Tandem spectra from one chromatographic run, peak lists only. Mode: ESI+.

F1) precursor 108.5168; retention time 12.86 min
mz_array = [98.5140]
intensity_array = [1.00]

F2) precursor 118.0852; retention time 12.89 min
mz_array = [116.9756, 118.0868]
intensity_array = [0.11, 1.00]

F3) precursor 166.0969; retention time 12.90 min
mz_array = [120.0799, 122.0662, 123.0897, 124.0861, 125.0889, 126.0625, 127.0633, 148.0723, 148.0874, 166.1008]
intensity_array = [0.05, 0.05, 0.08, 0.11, 0.07, 0.06, 0.05, 0.07, 0.05, 1.00]

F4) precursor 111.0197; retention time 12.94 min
mz_array = [88.0051, 88.9994, 91.0065, 97.0095, 98.0042, 106.0113, 107.9973, 108.1178, 109.0185, 109.0757]
intensity_array = [0.13, 0.08, 0.09, 1.00, 0.28, 0.31, 0.07, 0.04, 0.20, 0.10]

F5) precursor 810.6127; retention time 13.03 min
mz_array = [184.0729, 207.9990, 337.2762, 339.2880, 474.3728, 669.6072, 807.6219, 808.5862, 810.6169]
intensity_array = [1.00, 0.13, 0.08, 0.07, 0.04, 0.05, 0.04, 0.15, 0.17]

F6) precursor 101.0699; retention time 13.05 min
mz_array = [92.0066, 101.0712]
intensity_array = [0.09, 1.00]

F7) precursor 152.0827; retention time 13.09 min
mz_array = [81.0453, 110.0768, 113.0324, 124.0907, 136.0492, 152.0818]
intensity_array = [0.09, 0.35, 0.13, 0.18, 0.10, 1.00]

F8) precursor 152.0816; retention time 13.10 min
mz_array = [109.0991, 111.0612, 124.0726, 124.0886, 152.0795]
intensity_array = [0.06, 0.19, 0.09, 0.14, 1.00]

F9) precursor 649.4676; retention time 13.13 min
mz_array = [213.0783, 264.2684, 282.2772, 284.2905, 537.3414, 589.4397, 590.4420, 632.6270, 647.4550, 649.4645]
intensity_array = [0.06, 0.22, 0.09, 0.05, 0.08, 0.10, 0.07, 0.14, 0.29, 1.00]

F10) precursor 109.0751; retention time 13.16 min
mz_array = [97.0083, 99.5117, 106.0139, 109.0752]
intensity_array = [0.14, 0.19, 0.12, 1.00]

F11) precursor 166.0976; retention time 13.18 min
mz_array = [84.0385, 115.9619, 120.0837, 121.0528, 121.0785, 124.0705, 124.0859, 138.1089, 149.0688, 166.0992]
intensity_array = [0.05, 0.08, 0.04, 0.05, 0.06, 0.07, 0.09, 0.06, 0.07, 1.00]

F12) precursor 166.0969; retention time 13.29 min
mz_array = [84.0414, 94.0511, 109.0776, 122.0752, 123.0913, 124.0886, 148.0866, 149.0715, 150.0525, 166.0994]
intensity_array = [0.07, 0.07, 0.05, 0.07, 0.14, 0.09, 0.07, 0.07, 0.07, 1.00]

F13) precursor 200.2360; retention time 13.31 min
mz_array = [182.0443, 184.0723, 200.2389]
intensity_array = [0.07, 0.06, 1.00]

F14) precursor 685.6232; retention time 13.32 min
mz_array = [384.3284, 386.3411, 387.3431, 401.3538, 403.3728, 667.6187, 668.6265, 669.6204, 683.4180, 685.6191]
intensity_array = [0.36, 0.59, 0.12, 0.08, 0.15, 1.00, 0.32, 0.15, 0.09, 0.51]

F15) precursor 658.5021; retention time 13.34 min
mz_array = [266.2883, 268.2989, 434.2531, 435.2428, 544.3636, 545.3694, 546.3777, 547.3771, 656.4883, 658.5029]
intensity_array = [0.03, 0.05, 0.05, 0.03, 0.06, 0.05, 0.09, 0.05, 0.52, 1.00]

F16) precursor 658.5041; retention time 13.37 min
mz_array = [117.0894, 266.2803, 268.2874, 268.3262, 317.9093, 322.1283, 546.3742, 547.3657, 656.4871, 658.5028]
intensity_array = [0.03, 0.02, 0.02, 0.02, 0.02, 0.02, 0.05, 0.02, 0.05, 1.00]

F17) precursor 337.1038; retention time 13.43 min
mz_array = [107.0831, 133.0797, 135.1224, 170.1442, 180.1121, 216.1126, 247.9782, 337.1023]
intensity_array = [0.14, 0.15, 0.13, 0.11, 0.09, 0.09, 0.12, 1.00]

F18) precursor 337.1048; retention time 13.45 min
mz_array = [125.0830, 157.0153, 165.1557, 221.1161, 240.2334, 265.1098, 277.1794, 308.0951, 335.1223, 337.1031]
intensity_array = [0.10, 0.10, 0.08, 0.10, 0.09, 0.08, 0.08, 0.08, 0.10, 1.00]

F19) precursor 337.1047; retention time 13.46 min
mz_array = [97.1030, 101.0702, 215.0379, 231.1075, 282.2759, 307.2227, 319.2262, 335.1753, 335.2261, 337.1033]
intensity_array = [0.14, 0.06, 0.11, 0.07, 0.07, 0.07, 0.06, 0.08, 0.18, 1.00]

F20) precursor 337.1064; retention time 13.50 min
mz_array = [101.0797, 109.1072, 171.1149, 218.0987, 221.1217, 254.1523, 321.3162, 324.9241, 335.2184, 337.1033]
intensity_array = [0.10, 0.10, 0.16, 0.18, 0.11, 0.10, 0.10, 0.11, 0.17, 1.00]

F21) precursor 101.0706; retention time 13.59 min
mz_array = [89.5011, 101.0715]
intensity_array = [0.07, 1.00]

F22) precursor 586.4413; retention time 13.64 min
mz_array = [306.1247, 362.1886, 418.2417, 474.3125, 475.3163, 530.3743, 531.3799, 558.0270, 583.8950, 586.4379]
intensity_array = [0.13, 0.09, 0.35, 0.91, 0.31, 0.32, 0.12, 0.12, 0.06, 1.00]

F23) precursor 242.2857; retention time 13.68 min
mz_array = [122.0961, 160.0887, 170.0466, 183.1695, 185.0801, 198.1837, 205.1208, 225.1349, 240.2568, 242.2862]
intensity_array = [0.08, 0.07, 0.09, 0.12, 0.10, 0.08, 0.08, 0.09, 0.08, 1.00]

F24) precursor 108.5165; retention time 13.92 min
mz_array = [107.9669, 108.0523, 108.0784, 108.5152]
intensity_array = [0.44, 1.00, 0.24, 0.64]

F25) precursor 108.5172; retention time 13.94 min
mz_array = [98.0184]
intensity_array = [1.00]

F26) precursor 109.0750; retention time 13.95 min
mz_array = [80.9423, 88.0049, 106.0126, 109.0758]
intensity_array = [0.10, 0.16, 0.21, 1.00]

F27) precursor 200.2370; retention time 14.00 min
mz_array = [129.1200, 171.0816, 200.2374]
intensity_array = [0.06, 0.10, 1.00]

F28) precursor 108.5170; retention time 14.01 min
mz_array = [99.5131, 101.3143, 108.5151]
intensity_array = [0.86, 0.86, 1.00]

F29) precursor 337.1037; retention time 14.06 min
mz_array = [114.0920, 147.1193, 152.1075, 221.1079, 222.1074, 237.1221, 247.1646, 287.0361, 311.1838, 337.1022]
intensity_array = [0.05, 0.07, 0.07, 0.09, 0.07, 0.07, 0.07, 0.06, 0.06, 1.00]

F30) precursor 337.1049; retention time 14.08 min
mz_array = [140.9981, 151.0957, 195.1784, 207.1207, 221.1198, 268.0449, 297.3298, 335.1507, 335.1912, 337.1062]
intensity_array = [0.12, 0.12, 0.11, 0.10, 0.11, 0.10, 0.13, 0.14, 0.11, 1.00]

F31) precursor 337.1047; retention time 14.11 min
mz_array = [111.1198, 116.0816, 125.1334, 151.1483, 217.1162, 221.1191, 222.1170, 229.1883, 335.1739, 337.1033]
intensity_array = [0.05, 0.05, 0.06, 0.04, 0.04, 0.04, 0.05, 0.05, 0.04, 1.00]

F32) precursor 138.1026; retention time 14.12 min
mz_array = [98.0665, 121.0320]
intensity_array = [0.67, 1.00]

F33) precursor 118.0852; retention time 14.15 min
mz_array = [116.9462, 116.9715, 117.0715, 117.9662, 118.0674, 118.0866]
intensity_array = [0.04, 0.12, 0.06, 0.04, 0.15, 1.00]

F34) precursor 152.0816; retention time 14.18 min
mz_array = [110.0271, 111.0384, 111.0674, 123.0916, 124.0812, 136.0795]
intensity_array = [0.70, 0.45, 0.53, 0.68, 1.00, 0.78]

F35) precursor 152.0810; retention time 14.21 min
mz_array = [110.0687, 110.0941, 111.0908, 112.0848, 124.0784, 136.0511, 152.0840]
intensity_array = [0.26, 0.10, 0.20, 0.08, 0.16, 0.12, 1.00]

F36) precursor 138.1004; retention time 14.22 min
mz_array = [108.0697, 116.9729, 120.0411, 138.1040]
intensity_array = [0.08, 0.10, 0.11, 1.00]

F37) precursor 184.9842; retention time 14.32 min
mz_array = [116.9706, 117.9732, 125.1100, 139.9899, 140.9827, 143.9575, 161.9689, 163.9657, 171.9777, 179.9853]
intensity_array = [0.12, 0.24, 0.15, 0.10, 0.12, 0.17, 1.00, 0.25, 0.11, 0.23]

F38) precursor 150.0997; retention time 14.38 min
mz_array = [108.0568, 110.0700, 122.0787, 122.0983, 123.0847, 150.0985]
intensity_array = [0.14, 0.13, 0.09, 0.12, 0.06, 1.00]

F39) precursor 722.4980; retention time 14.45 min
mz_array = [439.2055, 495.2625, 551.3271, 552.3307, 607.3936, 608.3895, 663.4547, 664.4587, 685.4377, 686.4377]
intensity_array = [0.21, 0.27, 0.24, 0.10, 0.20, 0.12, 0.41, 0.25, 1.00, 0.32]

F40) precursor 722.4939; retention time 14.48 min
mz_array = [439.2026, 495.2665, 496.2682, 551.3275, 607.3926, 608.3947, 663.4532, 664.4568, 685.4358, 686.4402]
intensity_array = [0.17, 0.29, 0.08, 0.23, 0.22, 0.10, 0.64, 0.28, 1.00, 0.27]

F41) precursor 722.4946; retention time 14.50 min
mz_array = [383.1404, 439.2027, 495.2659, 551.3287, 607.3905, 663.4529, 664.4585, 665.4614, 685.4359, 686.4382]
intensity_array = [0.07, 0.16, 0.26, 0.19, 0.19, 0.87, 0.36, 0.08, 1.00, 0.26]

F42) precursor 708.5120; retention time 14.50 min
mz_array = [383.1409, 439.2022, 495.2627, 551.3276, 552.3325, 607.3918, 608.3898, 663.4551, 664.4558, 708.5101]
intensity_array = [0.20, 0.42, 0.64, 0.61, 0.16, 0.64, 0.20, 0.64, 0.27, 1.00]

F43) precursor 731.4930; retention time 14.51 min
mz_array = [184.0731, 339.2891, 589.5523, 686.4383, 687.4426, 688.4411, 728.9988, 731.4904]
intensity_array = [0.12, 0.12, 0.05, 0.74, 1.00, 0.24, 0.05, 0.18]

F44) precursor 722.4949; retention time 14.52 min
mz_array = [439.2035, 495.2664, 496.2679, 551.3285, 607.3918, 608.3940, 663.4545, 664.4584, 685.4361, 686.4403]
intensity_array = [0.13, 0.20, 0.08, 0.15, 0.17, 0.08, 0.68, 0.31, 1.00, 0.27]

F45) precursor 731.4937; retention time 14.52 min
mz_array = [184.0719, 339.2928, 392.2999, 589.5587, 686.4398, 687.4429, 688.4454, 729.0018, 731.4986]
intensity_array = [0.10, 0.19, 0.05, 0.07, 0.72, 1.00, 0.16, 0.04, 0.15]

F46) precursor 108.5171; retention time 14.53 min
mz_array = [108.0561, 108.0784]
intensity_array = [1.00, 0.51]

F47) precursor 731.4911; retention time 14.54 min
mz_array = [184.0732, 339.2896, 392.2973, 589.5576, 686.4407, 687.4431, 688.4433, 731.4893]
intensity_array = [0.21, 0.19, 0.08, 0.07, 0.62, 1.00, 0.20, 0.16]

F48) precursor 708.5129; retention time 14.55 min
mz_array = [184.0745, 439.2051, 495.2633, 496.2711, 551.3250, 607.3956, 608.3922, 663.4545, 664.4567, 708.5071]
intensity_array = [0.38, 0.36, 0.66, 0.26, 0.42, 0.64, 0.23, 0.65, 0.42, 1.00]

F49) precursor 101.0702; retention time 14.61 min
mz_array = [98.0096, 101.0705]
intensity_array = [0.10, 1.00]

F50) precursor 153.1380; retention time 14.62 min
mz_array = [109.0369, 109.0718, 111.0200, 112.0742, 125.0606, 125.1005, 136.0695, 137.0933, 153.1371]
intensity_array = [0.04, 0.04, 0.06, 0.11, 0.04, 0.05, 0.03, 0.06, 1.00]

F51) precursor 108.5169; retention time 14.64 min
mz_array = [80.9427, 98.9514]
intensity_array = [0.50, 1.00]

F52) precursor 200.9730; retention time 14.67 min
mz_array = [132.9550, 137.9634, 148.9597, 155.9827, 156.9882, 169.9430, 174.9980, 177.9604, 182.9655, 200.9718]
intensity_array = [0.08, 0.13, 0.07, 0.12, 0.25, 0.15, 0.08, 0.15, 0.11, 1.00]

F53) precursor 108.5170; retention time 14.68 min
mz_array = [84.9878, 85.0074, 87.0049, 88.0033, 97.0083, 98.0143, 106.0140]
intensity_array = [0.24, 0.22, 0.59, 0.19, 0.18, 1.00, 0.22]

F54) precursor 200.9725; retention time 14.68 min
mz_array = [132.9613, 137.9484, 155.9758, 156.9564, 156.9903, 159.9447, 176.9698, 177.8528, 177.9545, 200.9726]
intensity_array = [0.29, 0.11, 0.39, 0.11, 0.23, 0.22, 0.12, 0.13, 0.46, 1.00]

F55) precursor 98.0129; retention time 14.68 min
mz_array = [78.9982, 81.0715, 87.0046, 87.9585, 88.0045, 92.9453, 96.0088, 98.0118]
intensity_array = [0.32, 0.12, 0.87, 0.15, 1.00, 0.09, 0.21, 0.18]

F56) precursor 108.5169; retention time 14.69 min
mz_array = [86.0034, 87.0033, 88.0060, 96.0092, 97.0144, 98.0124, 99.0190, 105.0136, 106.0149, 107.0048]
intensity_array = [0.08, 0.99, 0.10, 1.00, 0.10, 0.20, 0.07, 0.09, 0.11, 0.09]

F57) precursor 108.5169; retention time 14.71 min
mz_array = [77.9989, 86.0077, 87.0033, 95.0115, 96.0088, 97.0094, 98.0125, 99.0127, 99.9460, 105.0139]
intensity_array = [0.08, 0.08, 1.00, 0.07, 0.67, 0.06, 0.09, 0.09, 0.04, 0.09]

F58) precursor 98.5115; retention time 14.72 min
mz_array = [77.9983, 86.0057, 87.0036, 90.9484, 95.0138, 96.0086, 97.0089]
intensity_array = [0.04, 0.08, 1.00, 0.04, 0.05, 0.95, 0.20]

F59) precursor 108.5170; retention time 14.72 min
mz_array = [77.9980, 86.0067, 87.0035, 95.0111, 96.0086, 98.0132, 105.0138]
intensity_array = [0.07, 0.05, 1.00, 0.12, 0.73, 0.04, 0.12]

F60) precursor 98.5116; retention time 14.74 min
mz_array = [77.9976, 86.0070, 87.0035, 90.9470, 95.0099, 96.0087, 97.0103]
intensity_array = [0.07, 0.05, 1.00, 0.05, 0.06, 0.90, 0.12]

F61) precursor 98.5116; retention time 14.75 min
mz_array = [77.9982, 87.0038, 90.9490, 95.0110, 96.0087, 97.0101]
intensity_array = [0.05, 1.00, 0.05, 0.09, 0.93, 0.11]

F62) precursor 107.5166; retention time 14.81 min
mz_array = [84.0134, 86.0051, 87.0033, 90.9038, 95.0095, 95.0256, 99.0083, 102.0109]
intensity_array = [0.12, 1.00, 0.24, 0.11, 0.59, 0.18, 0.13, 0.12]

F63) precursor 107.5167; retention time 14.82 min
mz_array = [86.0043, 87.0058, 93.0207, 94.9477, 95.0118, 97.0306, 97.9521, 98.0134, 99.9530, 104.0172]
intensity_array = [1.00, 0.36, 0.13, 0.21, 0.33, 0.20, 0.18, 0.14, 0.11, 0.12]

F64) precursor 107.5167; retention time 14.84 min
mz_array = [85.9906, 86.0052, 87.0051, 88.9542, 90.9000, 95.0110, 96.0092, 97.9494, 99.0477, 104.0157]
intensity_array = [0.14, 0.50, 0.79, 0.11, 0.08, 1.00, 0.32, 0.14, 0.10, 0.50]

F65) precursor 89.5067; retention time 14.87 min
mz_array = [77.9979, 86.0052, 87.0034]
intensity_array = [0.06, 0.06, 1.00]

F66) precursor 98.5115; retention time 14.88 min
mz_array = [77.9990, 78.9969, 82.9989, 86.0065, 87.0036, 90.9474, 95.0084, 96.0085, 97.0094]
intensity_array = [0.12, 0.04, 0.05, 0.09, 0.88, 0.11, 0.07, 1.00, 0.06]

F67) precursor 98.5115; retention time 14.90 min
mz_array = [77.9989, 86.0029, 87.0038, 90.9456, 96.0093]
intensity_array = [0.06, 0.05, 0.60, 0.05, 1.00]

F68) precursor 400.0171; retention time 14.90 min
mz_array = [133.9684, 151.9812, 274.9728, 345.9879, 356.9885, 366.9983, 377.0024, 378.0070, 379.0029, 387.0044]
intensity_array = [0.21, 0.13, 0.11, 0.14, 0.25, 0.36, 1.00, 0.17, 0.12, 0.16]

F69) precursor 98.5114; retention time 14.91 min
mz_array = [77.9981, 87.0039, 90.9479, 95.0082, 95.0367, 96.0089, 97.0090]
intensity_array = [0.05, 0.86, 0.06, 0.05, 0.05, 1.00, 0.09]

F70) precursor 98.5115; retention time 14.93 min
mz_array = [77.9980, 86.0040, 87.0033, 96.0095]
intensity_array = [0.07, 0.08, 0.60, 1.00]

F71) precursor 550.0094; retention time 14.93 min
mz_array = [115.9596, 133.9675, 367.0273, 451.1245, 474.2798, 512.4393, 526.9977, 527.4989, 538.4983, 539.0053]
intensity_array = [0.26, 0.14, 0.16, 0.15, 0.16, 0.14, 1.00, 0.21, 0.24, 0.14]

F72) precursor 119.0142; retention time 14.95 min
mz_array = [76.9289, 90.9445, 92.9671, 95.9344, 96.0124, 97.0068, 97.0331, 107.0177, 108.9583, 119.0131]
intensity_array = [0.49, 0.34, 0.37, 0.37, 0.36, 0.32, 0.63, 0.46, 0.41, 1.00]

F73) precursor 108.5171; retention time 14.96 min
mz_array = [81.9367, 86.0065, 87.0037, 88.0024, 95.0096, 96.0091, 99.0165, 99.9483, 105.0125]
intensity_array = [0.05, 0.20, 1.00, 0.14, 0.07, 0.75, 0.12, 0.14, 0.06]

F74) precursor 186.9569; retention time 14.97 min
mz_array = [116.9704, 117.9773, 118.9416, 118.9816, 119.9557, 128.9589, 151.9484, 163.9394, 181.9286, 181.9525]
intensity_array = [0.11, 0.11, 0.43, 0.11, 0.16, 0.17, 0.12, 0.83, 0.12, 1.00]

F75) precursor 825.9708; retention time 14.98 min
mz_array = [149.9479, 247.9430, 263.8976, 355.9121, 469.9263, 471.9042, 552.6783, 693.9521, 695.9456, 825.9627]
intensity_array = [0.14, 0.14, 0.17, 0.20, 0.19, 0.19, 0.14, 0.28, 0.15, 1.00]

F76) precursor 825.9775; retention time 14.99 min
mz_array = [230.9200, 236.9616, 263.8708, 325.7878, 559.9305, 632.4831, 676.4734, 690.0070, 693.9465, 825.9676]
intensity_array = [0.17, 0.17, 0.15, 0.15, 0.17, 0.16, 0.13, 0.13, 0.18, 1.00]

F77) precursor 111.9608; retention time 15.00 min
mz_array = [87.0039, 88.0033, 90.9491, 96.0093, 97.0096, 99.0133, 99.9481, 105.0148, 106.0165, 107.0123]
intensity_array = [1.00, 0.09, 0.23, 0.70, 0.16, 0.06, 0.19, 0.22, 0.09, 0.06]

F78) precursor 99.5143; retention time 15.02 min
mz_array = [77.9998, 87.0041, 90.9469, 95.0139, 96.0093, 97.0107, 97.9677, 97.9954]
intensity_array = [0.08, 1.00, 0.09, 0.05, 0.83, 0.07, 0.05, 0.04]

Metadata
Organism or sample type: Homo sapiens
MS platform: maXis
Sample: blank or medium control
Study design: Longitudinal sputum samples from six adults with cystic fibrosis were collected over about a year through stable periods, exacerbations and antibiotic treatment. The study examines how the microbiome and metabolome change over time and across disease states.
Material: sputum
Method: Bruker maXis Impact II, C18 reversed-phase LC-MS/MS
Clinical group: cystic fibrosis
Extract: ethyl acetate and methanol
Dataset: Longitudinal CF Sputum Samples
